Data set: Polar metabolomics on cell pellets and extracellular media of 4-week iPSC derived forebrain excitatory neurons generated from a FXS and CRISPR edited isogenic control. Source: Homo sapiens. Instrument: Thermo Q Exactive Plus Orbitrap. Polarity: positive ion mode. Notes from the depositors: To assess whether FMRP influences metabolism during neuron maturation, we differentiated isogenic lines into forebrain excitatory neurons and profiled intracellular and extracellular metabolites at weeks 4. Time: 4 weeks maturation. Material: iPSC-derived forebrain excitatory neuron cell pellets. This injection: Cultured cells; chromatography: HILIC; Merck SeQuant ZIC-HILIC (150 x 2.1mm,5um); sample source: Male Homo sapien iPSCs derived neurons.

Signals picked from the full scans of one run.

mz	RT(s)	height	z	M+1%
208.170	262	5.6e4	-	-
142.159	262	4.7e4	-	-
100.113	263	8.6e5	-	-
115.123	263	6.8e5	-	-
134.118	263	5.4e5	-	-
88.113	263	3.9e5	-	-
215.139	263	3.5e5	-	-
132.066	263	2.8e5	-	-
246.099	263	1.7e5	-	-
324.091	263	1.3e5	-	-
265.155	263	9.8e4	-	-
158.165	263	7.2e4	-	-
102.067	263	7.0e4	-	-
226.180	263	6.3e4	-	-
142.061	263	5.1e4	-	-
155.093	263	4.1e4	-	-
184.097	265	4.4e5	-	-
218.130	265	2.2e5	-	-
223.021	265	9.1e4	-	-
475.170	265	5.2e4	-	-
200.103	265	5.1e4	-	-
94.046	265	5.1e4	-	-
223.169	265	4.7e4	-	-
193.134	266	1.4e5	-	-
290.153	266	8.0e4	-	-
132.077	266	5.1e4	-	-
210.134	268	9.2e5	1	9
103.055	268	7.2e5	-	-
90.055	268	3.8e5	-	-
120.102	268	2.4e5	-	-
218.153	268	1.3e5	-	-
369.149	268	1.1e5	-	-
181.109	268	6.7e4	-	-
253.093	268	6.7e4	-	-
326.280	268	6.0e4	-	-
215.158	268	4.0e4	-	-
98.024	268	3.8e4	-	-
275.075	269	4.5e5	-	-
146.081	269	4.1e5	-	-
115.070	269	2.8e5	-	-
220.129	269	2.4e5	-	-
136.048	269	2.3e5	-	-
246.114	269	8.7e4	-	-
183.077	269	8.6e4	-	-
184.133	269	7.1e4	-	-
146.154	269	6.6e4	-	-
104.037	269	5.8e4	-	-
214.180	269	5.5e4	-	-
188.129	269	4.8e4	-	-
251.185	270	1.5e5	-	-
168.138	270	1.2e5	-	-
196.097	270	1.0e5	-	-
115.063	270	8.3e4	-	-
131.082	270	6.3e4	-	-
204.123	270	5.7e4	-	-
133.101	270	5.3e4	-	-
150.066	270	4.0e4	-	-
111.092	272	8.6e5	-	-
258.074	272	3.8e5	-	-
220.127	272	2.0e5	-	-
101.116	272	9.4e4	-	-
75.056	272	8.5e4	-	-
250.043	272	8.4e4	-	-
112.040	272	8.1e4	-	-
167.154	272	5.6e4	-	-
85.029	273	4.2e5	-	-
123.067	273	1.2e5	-	-
400.244	273	9.1e4	-	-
218.242	273	6.0e4	-	-
283.122	273	5.3e4	-	-
97.992	273	4.6e4	-	-
267.174	275	4.6e5	-	-
218.128	275	3.1e5	-	-
227.085	275	2.8e5	-	-
203.111	275	1.4e5	-	-
455.185	275	9.1e4	-	-
133.080	275	8.2e4	-	-
115.087	276	1.0e6	-	-
131.049	276	1.0e6	-	-
98.072	276	4.2e5	-	-
121.078	276	4.1e5	-	-
260.072	276	3.5e5	-	-
267.077	276	2.7e5	-	-
159.065	276	2.2e5	-	-
200.092	276	1.5e5	-	-
139.087	276	1.3e5	-	-
410.174	276	1.3e5	-	-
98.061	276	1.2e5	-	-
365.207	276	9.2e4	-	-
175.108	276	7.9e4	-	-
85.029	278	4.6e5	-	-
146.118	278	2.9e5	-	-
154.098	278	1.4e5	-	-
279.093	278	1.3e5	-	-
148.087	278	1.1e5	-	-
170.097	278	1.1e5	-	-
162.112	278	9.8e4	-	-
285.124	278	9.1e4	-	-
179.093	278	9.0e4	-	-
91.055	279	1.0e6	-	-
258.170	279	2.6e5	-	-
119.073	279	2.1e5	-	-
219.136	279	2.0e5	-	-
94.066	279	1.8e5	-	-
216.232	279	1.8e5	-	-
101.108	279	1.2e5	-	-
223.950	279	8.4e4	-	-
244.098	281	9.9e5	1	14
250.051	281	9.3e5	-	-
122.081	281	2.2e5	-	-
127.087	281	2.1e5	-	-
235.080	281	2.1e5	-	-
116.107	281	1.9e5	-	-
147.113	281	1.8e5	-	-
87.056	281	1.7e5	-	-
164.082	281	1.2e5	-	-
214.091	282	7.4e5	-	-
237.087	282	3.9e5	-	-
193.095	282	2.0e5	-	-
209.095	282	1.9e5	-	-
278.248	282	1.4e5	-	-
270.109	282	1.2e5	-	-
104.071	283	1.1e6	-	-
121.078	283	8.7e5	-	-
166.071	283	8.1e5	-	-
105.066	283	7.2e5	-	-
188.068	283	6.6e5	-	-
172.116	283	4.6e5	-	-
220.143	283	3.5e5	-	-
194.085	283	3.3e5	-	-
255.145	283	2.4e5	-	-
734.567	283	2.2e5	-	-
113.071	283	2.1e5	-	-
166.065	285	3.8e5	-	-
760.583	285	3.3e5	-	-
84.081	285	2.3e5	-	-
331.063	285	1.9e5	-	-
125.098	285	1.7e5	-	-
145.134	285	1.5e5	-	-
387.195	286	9.6e5	1	33
102.047	286	6.6e5	-	-
119.073	286	6.2e5	-	-
397.111	286	4.0e5	-	-
109.075	286	3.5e5	-	-
244.064	286	3.0e5	-	-
294.154	286	2.2e5	-	-
236.073	286	1.8e5	-	-
140.969	286	1.7e5	-	-
105.045	286	1.7e5	-	-
214.099	286	1.6e5	-	-
387.271	286	1.6e5	-	-
106.065	286	1.5e5	-	-
86.061	288	9.7e5	-	-
148.076	288	8.7e5	-	-
121.065	288	5.1e5	-	-
241.155	288	2.9e5	-	-
462.075	288	2.2e5	-	-
394.161	288	1.7e5	-	-
104.062	288	1.6e5	-	-
74.061	289	6.5e5	-	-
302.125	289	5.3e5	-	-
440.094	289	4.5e5	-	-
192.102	289	4.4e5	-	-
132.081	289	3.5e5	-	-
761.587	289	1.3e5	-	-
732.552	289	1.3e5	-	-
161.108	291	6.0e5	-	-
105.070	291	5.0e5	-	-
166.018	291	4.7e5	-	-
120.039	291	4.5e5	-	-
120.125	291	3.4e5	-	-
77.039	291	3.2e5	-	-
93.070	291	3.0e5	-	-
518.213	291	2.5e5	-	-
171.103	291	2.4e5	-	-
140.038	291	2.2e5	-	-
213.094	291	1.4e5	-	-
124.112	291	1.3e5	-	-
89.108	292	2.2e5	-	-
166.097	293	6.7e5	-	-
223.119	293	6.4e5	-	-
136.076	293	2.2e5	-	-
266.054	293	1.3e5	-	-
175.002	295	3.0e5	-	-
250.080	295	2.8e5	-	-
182.165	295	2.0e5	-	-
80.025	295	1.1e5	-	-
228.098	296	6.1e5	-	-
224.112	296	3.0e5	-	-
217.155	296	2.9e5	-	-
455.188	296	2.1e5	-	-
420.117	296	1.4e5	-	-
278.248	296	1.2e5	-	-
138.043	296	1.1e5	-	-
283.070	298	6.3e5	-	-
253.122	298	3.0e5	-	-
279.059	298	2.7e5	-	-
298.154	298	2.0e5	-	-
277.199	298	1.8e5	-	-
101.071	298	1.8e5	-	-
